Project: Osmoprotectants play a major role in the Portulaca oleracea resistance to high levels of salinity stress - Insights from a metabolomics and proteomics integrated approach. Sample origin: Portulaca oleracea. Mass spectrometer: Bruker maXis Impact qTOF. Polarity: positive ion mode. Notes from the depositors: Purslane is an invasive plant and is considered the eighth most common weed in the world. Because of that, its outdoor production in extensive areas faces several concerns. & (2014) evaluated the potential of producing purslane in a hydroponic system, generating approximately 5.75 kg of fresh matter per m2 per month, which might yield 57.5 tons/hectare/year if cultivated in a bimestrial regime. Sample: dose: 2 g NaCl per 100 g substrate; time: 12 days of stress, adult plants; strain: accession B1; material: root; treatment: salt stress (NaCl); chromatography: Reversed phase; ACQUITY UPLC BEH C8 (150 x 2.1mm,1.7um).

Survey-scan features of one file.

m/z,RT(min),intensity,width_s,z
922.010,0.07,1.0e6,1,1
1221.991,0.07,9.5e5,1,-
622.029,0.07,9.2e5,1,-
1521.972,0.07,4.1e5,1,-
335.331,0.08,1.5e5,1,1
293.284,0.08,1.5e5,1,1
321.316,0.08,1.4e5,1,1
307.300,0.08,1.4e5,1,1
291.268,0.08,1.0e5,3,1
295.299,0.08,7.0e4,1,1
363.362,0.08,4.4e4,1,1
349.347,0.08,4.1e4,1,1
323.330,0.08,3.5e4,1,1
289.252,0.08,2.8e4,3,1
287.237,0.08,2.6e4,1,-
303.268,0.08,2.4e4,3,1
333.315,0.08,2.4e4,3,1
347.330,0.08,2.1e4,1,1
375.362,0.08,2.0e4,1,1
361.347,0.08,1.9e4,1,1
315.268,0.08,1.9e4,1,1
331.299,0.08,1.9e4,3,1
317.283,0.08,1.8e4,3,1
305.283,0.08,1.5e4,3,1
447.347,0.08,1.3e4,4,1
548.503,0.08,1.2e4,1,1
301.252,0.08,9.1e3,3,-
377.377,0.08,9.1e3,1,1
345.315,0.08,8.6e3,1,1
329.284,0.08,7.9e3,3,1
419.315,0.08,7.5e3,2,1
359.330,0.08,7.3e3,3,1
475.414,0.08,7.1e3,1,-
405.408,0.08,6.9e3,1,1
694.141,0.08,6.6e3,3,1
351.360,0.08,6.3e3,2,-
373.346,0.08,6.2e3,3,1
403.393,0.08,5.9e3,1,1
343.299,0.08,5.8e3,3,1
389.377,0.08,5.6e3,3,-
357.314,0.08,5.5e3,3,1
371.326,0.08,5.5e3,3,-
1557.950,0.08,4.8e3,3,1
391.393,0.08,4.4e3,1,1
387.362,0.08,4.4e3,1,1
419.425,0.08,4.3e3,1,1
401.378,0.08,3.9e3,1,-
311.293,0.08,3.8e3,3,-
310.236,0.08,3.6e3,4,-
399.359,0.08,3.4e3,3,-
385.346,0.08,2.8e3,3,-
415.393,0.08,2.7e3,3,-
383.333,0.08,2.4e3,3,-
296.188,0.08,2.3e3,3,-
447.454,0.08,2.1e3,3,-
571.545,0.08,2.0e3,3,-
557.529,0.08,1.9e3,3,-
501.468,0.08,1.9e3,3,-
473.435,0.08,1.8e3,3,-
585.560,0.08,1.7e3,3,-
967.065,0.08,1.6e3,3,-
445.441,0.08,1.5e3,3,-
293.175,0.09,1.8e5,2,1
294.206,0.09,6.5e4,2,-
663.453,0.09,3.0e4,2,1
696.525,0.09,1.3e4,2,1
608.473,0.09,1.3e4,2,1
680.480,0.09,1.2e4,3,1
550.628,0.09,1.2e4,3,1
310.201,0.09,1.2e4,3,-
522.597,0.09,9.5e3,3,1
309.279,0.09,8.7e3,3,-
598.628,0.09,7.9e3,3,1
626.660,0.09,7.9e3,3,1
564.446,0.09,7.8e3,2,-
740.551,0.09,7.7e3,2,1
650.483,0.09,7.1e3,2,-
285.220,0.09,6.6e3,3,-
1307.965,0.09,6.2e3,3,1
337.311,0.09,5.4e3,3,-
337.250,0.09,5.0e3,2,-
305.247,0.09,4.8e3,3,-
313.252,0.09,4.7e3,3,-
299.237,0.09,4.7e3,3,1
606.457,0.09,4.4e3,2,1
784.578,0.09,4.1e3,2,-
494.566,0.09,4.0e3,3,1
738.535,0.09,4.0e3,2,1
301.215,0.09,3.9e3,3,-
326.268,0.09,3.9e3,2,-
312.253,0.09,3.9e3,2,-
312.362,0.09,3.7e3,2,-
562.431,0.09,3.4e3,2,-
292.154,0.09,3.2e3,3,-
570.597,0.09,3.1e3,2,-
370.222,0.09,3.0e3,3,-
328.321,0.09,3.0e3,2,-
377.330,0.09,2.9e3,3,-
355.295,0.09,2.8e3,2,-
546.400,0.09,2.6e3,2,-
326.198,0.09,2.5e3,3,-
586.378,0.09,2.4e3,2,-
590.425,0.09,2.2e3,2,-
340.285,0.09,2.2e3,2,-
1310.978,0.09,2.1e3,3,-
498.326,0.09,2.1e3,2,-
339.326,0.09,2.0e3,3,-
960.768,0.09,2.0e3,3,-
306.251,0.09,2.0e3,2,-
309.222,0.09,1.9e3,2,-
296.261,0.09,1.8e3,2,-
1057.982,0.09,1.7e3,3,-
308.033,0.09,1.7e3,2,-
369.314,0.09,1.7e3,3,-
432.280,0.09,1.7e3,3,-
782.561,0.09,1.6e3,2,-
1004.794,0.09,1.5e3,2,-
322.048,0.09,3.2e5,2,1
652.499,0.09,1.7e4,2,1
368.426,0.09,1.0e4,2,1
299.162,0.09,9.3e3,2,1
354.284,0.09,9.3e3,2,-
363.312,0.09,6.9e3,2,1
292.190,0.09,5.9e3,2,-
694.509,0.09,5.7e3,2,1
297.240,0.09,5.2e3,3,-
298.239,0.09,4.5e3,2,-
285.334,0.09,4.2e3,2,-
325.201,0.09,3.7e3,2,-
520.421,0.09,3.6e3,2,-
352.897,0.09,3.3e3,3,-
315.156,0.09,3.1e3,4,-
388.393,0.09,2.7e3,2,-
542.353,0.09,2.6e3,2,-
356.352,0.09,2.4e3,2,-
300.290,0.09,2.3e3,2,-
340.393,0.09,2.3e3,2,-
371.227,0.09,2.1e3,3,-
435.360,0.09,2.1e3,3,-
380.339,0.09,2.0e3,3,-
298.273,0.09,1.9e3,2,-
384.383,0.09,1.9e3,2,-
388.253,0.09,1.7e3,8,-
1601.915,0.09,1.6e3,2,-
914.729,0.09,1.5e3,2,-
430.913,0.10,5.4e4,2,1
446.887,0.10,1.2e4,2,-
838.835,0.10,1.0e4,2,-
294.938,0.10,7.7e3,2,-
566.888,0.10,6.9e3,2,-
702.861,0.10,6.8e3,2,-
974.810,0.10,5.3e3,2,-
1110.784,0.10,3.7e3,2,-
315.137,0.10,2.9e3,2,-
1246.760,0.10,2.5e3,2,-
854.809,0.10,2.4e3,2,-
375.001,0.10,2.4e3,2,-
990.785,0.10,2.3e3,2,-
543.513,0.10,1.5e3,3,-
718.836,0.10,1.5e3,2,-
548.503,0.11,6.4e3,2,-
288.240,0.11,5.2e3,2,-
379.393,0.11,4.4e3,2,-
1194.816,0.11,4.3e3,3,-
407.425,0.11,2.8e3,3,-
302.256,0.11,2.6e3,3,-
433.441,0.11,2.5e3,3,-
427.388,0.11,2.2e3,2,-
1196.822,0.11,2.0e3,4,-
622.029,0.12,5.4e5,2,1
922.009,0.12,5.3e5,2,1
1221.990,0.12,3.3e5,2,1
1521.970,0.12,1.4e5,2,1
295.300,0.12,5.9e4,2,1
323.330,0.12,2.4e4,2,1
560.872,0.14,1.7e3,2,-
1259.944,0.14,4.3e3,3,1
659.983,0.14,3.6e3,3,-
959.963,0.15,5.2e3,3,-
1559.927,0.15,4.1e3,2,1
356.909,0.17,1.6e3,15,-
362.926,0.28,2.0e3,29,-
284.957,0.42,2.1e3,41,-
1521.971,0.44,3.6e3,2,1
471.795,0.44,1.5e3,6,-
327.008,0.51,1.5e3,103,-
310.913,0.60,2.4e3,33,-
297.878,0.79,1.6e3,40,-
585.356,0.83,4.4e3,25,-
304.896,0.83,1.7e3,43,-
288.922,0.85,3.6e3,44,-
491.838,0.85,1.8e3,15,-
457.261,0.88,1.8e3,43,-
480.166,0.90,2.3e3,4,1
318.134,0.91,2.0e4,3,1
420.145,0.91,4.5e3,4,1
358.151,0.91,2.9e3,3,-
298.108,0.91,2.4e3,4,-
468.166,0.91,2.3e3,3,-
450.156,0.91,2.3e3,4,1
598.172,0.91,2.2e3,4,1
473.828,0.91,1.9e3,11,-
586.170,0.91,1.5e3,3,-
348.145,0.92,4.3e4,3,1
316.118,0.92,1.5e4,3,1
436.140,0.92,1.4e4,4,1
330.134,0.92,8.9e3,4,1
498.177,0.92,6.9e3,4,1
302.139,0.92,4.9e3,3,-
329.172,0.92,2.9e3,82,-
466.151,0.92,2.5e3,4,-
508.198,0.92,2.1e3,3,-
334.130,0.92,1.5e3,2,-
365.106,0.93,7.8e4,4,1
300.123,0.93,8.7e3,5,-
339.101,0.93,5.9e3,8,1
332.149,0.93,4.3e3,4,-
641.249,0.93,2.1e3,4,-
326.122,0.93,1.9e3,8,-
644.215,0.93,1.6e3,4,-
681.236,0.93,1.5e3,4,-
490.187,0.93,1.5e3,5,-
433.147,0.93,7.0e3,3,1
463.158,0.93,3.8e3,3,1
482.181,0.93,2.0e3,4,-
379.100,0.93,2.0e3,3,-
679.210,0.93,1.8e3,2,-
564.165,0.93,1.6e3,4,-
360.069,0.93,1.5e3,3,-
431.132,0.94,1.1e4,3,1
447.106,0.94,5.3e3,3,1
663.213,0.94,4.8e3,2,1
647.237,0.94,3.8e3,3,1
449.120,0.94,3.1e3,3,1
338.089,0.94,3.0e3,3,-
532.192,0.94,2.2e3,3,-
522.213,0.94,2.1e3,4,-
461.142,0.94,1.8e3,3,-
381.080,0.95,1.7e4,4,1
382.126,0.95,6.0e3,3,-
625.254,0.95,5.3e3,4,1
413.122,0.95,3.8e3,4,1
492.202,0.95,3.7e3,4,1
360.150,0.95,2.2e3,3,-
500.146,0.95,1.9e3,5,1
307.101,0.95,1.8e3,5,-
391.140,0.95,1.6e3,4,-
286.108,0.96,4.7e4,9,1
352.116,0.96,1.6e4,4,-
368.090,0.96,1.0e4,4,1
514.162,0.96,8.2e3,4,1
542.192,0.96,7.2e3,4,1
312.123,0.96,6.6e3,4,1
379.069,0.96,2.6e3,4,1
363.096,0.96,2.5e3,5,1
548.170,0.96,2.3e3,2,1
355.080,0.96,2.2e3,5,-
429.097,0.96,2.1e3,4,-
665.227,0.96,1.9e3,2,-
327.133,0.96,1.8e3,3,-
485.158,0.96,1.5e3,5,-
398.101,0.97,5.9e3,3,-
342.135,0.97,4.3e3,4,-
530.161,0.97,2.5e3,3,1
345.148,0.97,2.2e3,5,-
411.106,0.97,1.8e3,4,-
305.084,0.97,1.6e3,4,-
345.086,0.97,1.6e3,6,-
486.166,0.97,1.5e3,6,-
649.249,0.97,1.5e3,5,-
457.268,0.97,1.5e3,7,-
425.158,0.98,3.8e3,3,1
383.145,0.98,3.0e3,3,-
343.130,0.98,2.9e3,4,-
341.113,0.98,1.7e3,4,-
397.130,0.98,1.6e3,3,-
505.855,0.98,1.6e3,16,-
314.139,0.98,1.4e4,3,1
323.103,0.98,5.0e3,5,1
325.117,0.98,4.1e3,6,-
344.149,0.98,3.8e3,3,-
399.118,0.98,2.3e3,3,-
429.130,0.98,1.9e3,2,-
413.157,0.98,1.6e3,2,-
336.121,0.99,8.4e3,3,1
347.101,0.99,1.7e3,3,-
355.126,0.99,1.5e3,6,-
393.189,1.00,2.4e3,3,-
409.165,1.00,2.3e3,2,-
357.135,1.00,1.6e3,4,-
377.055,1.00,1.6e3,4,-
301.117,1.01,2.5e3,2,-
361.080,1.01,2.0e3,6,1
358.166,1.01,1.7e3,3,-
317.091,1.01,1.6e3,3,-
378.030,1.02,1.5e3,2,-
353.230,1.03,1.6e3,4,-
415.212,1.11,3.9e3,3,1
309.205,1.11,1.6e3,7,-
316.284,1.12,1.7e3,4,-
318.301,1.16,5.1e3,4,1
293.211,1.16,3.7e3,5,-
325.144,1.16,2.2e3,4,-
340.282,1.16,1.5e3,4,-
695.391,1.23,1.6e3,3,-
285.335,1.25,4.0e3,3,-
331.217,1.34,1.8e3,4,-
310.913,1.42,2.2e3,70,-
600.418,1.45,2.0e3,5,-
601.423,1.46,1.6e3,7,1
294.939,1.47,3.7e3,79,-
482.405,1.53,1.5e3,9,-
313.274,1.58,1.7e3,5,-
574.520,1.60,1.9e3,5,1
331.285,1.60,1.7e3,5,-
353.266,1.61,4.5e3,5,1
304.261,1.63,5.1e3,5,1
320.235,1.63,1.8e3,4,-
460.415,1.64,2.9e3,4,-
379.283,1.65,1.7e3,4,-
474.431,1.66,4.4e3,6,1
934.640,1.68,2.4e3,5,1
955.570,1.68,2.1e3,4,-
321.206,1.71,1.9e3,5,-
297.878,1.77,1.8e3,44,-
304.896,1.78,1.9e3,31,-
301.211,1.82,1.6e3,4,-
629.402,1.83,1.7e3,7,-
602.551,1.86,1.7e3,4,-
381.298,1.87,4.2e3,7,-
359.316,1.87,1.8e3,6,-
341.305,1.87,1.5e3,5,-
310.311,1.89,2.9e3,5,-
488.446,1.90,2.1e3,5,-
502.462,1.95,3.1e3,6,1
710.475,1.96,2.0e3,6,-
429.241,2.03,1.8e4,6,1
413.267,2.04,2.3e4,6,1
391.285,2.04,1.5e4,7,1
955.617,2.07,2.1e3,5,1
307.264,2.07,1.8e3,6,-
959.570,2.09,4.6e3,5,1
954.614,2.09,3.6e3,5,-
833.517,2.11,1.6e3,6,-
850.543,2.12,2.9e3,6,1
717.446,2.17,2.4e3,6,1
712.491,2.18,9.0e3,6,1
695.465,2.20,1.9e3,6,-
1210.812,2.20,1.5e3,5,-
675.676,2.25,1.5e3,4,1
338.342,2.26,9.0e4,6,1
360.324,2.26,2.0e4,6,1
321.315,2.26,5.3e3,6,-
376.298,2.27,8.2e3,6,1
516.478,2.29,1.9e3,7,1
551.425,2.30,2.1e3,8,-
568.428,2.32,3.6e3,8,-
569.430,2.32,2.5e3,9,-
961.584,2.33,3.8e3,6,1
956.629,2.33,3.0e3,6,1
530.493,2.35,7.1e3,7,1
575.503,2.35,2.5e3,7,-
852.559,2.36,8.4e3,6,1
857.514,2.36,4.0e3,7,1
835.532,2.37,5.8e3,6,1
879.495,2.37,2.3e3,6,-
309.279,2.37,3.6e3,6,1
331.260,2.38,1.9e3,6,-
736.533,2.39,1.6e3,6,1
441.297,2.40,2.5e3,11,1
419.316,2.40,2.5e3,15,-
573.487,2.40,1.8e3,8,-
457.267,2.41,2.5e3,10,-
780.546,2.42,2.6e3,9,-
693.446,2.42,1.9e3,8,1
688.491,2.43,6.0e3,8,1
671.464,2.44,1.6e3,9,-
778.537,2.45,1.4e4,8,1
719.461,2.45,5.0e3,7,1
714.506,2.46,2.1e4,7,1
697.480,2.47,3.6e3,7,1
814.494,2.47,2.8e3,6,-
741.443,2.47,2.4e3,8,1
599.503,2.47,2.4e3,7,1
812.555,2.48,1.8e3,7,1
415.358,2.50,3.6e3,6,-
471.797,2.50,1.6e3,1,-
792.561,2.51,7.0e3,6,1
797.517,2.52,1.0e4,6,1
813.489,2.52,5.1e3,6,-
467.385,2.52,3.2e3,6,-
815.494,2.52,1.9e3,5,-
937.585,2.54,3.0e3,8,-
468.390,2.54,1.5e3,13,-
738.549,2.57,5.1e3,7,1
716.566,2.57,2.9e3,7,-
449.341,2.57,2.3e3,7,-
427.358,2.58,7.7e3,6,1
932.630,2.58,2.4e3,8,1
938.589,2.58,2.2e3,7,1
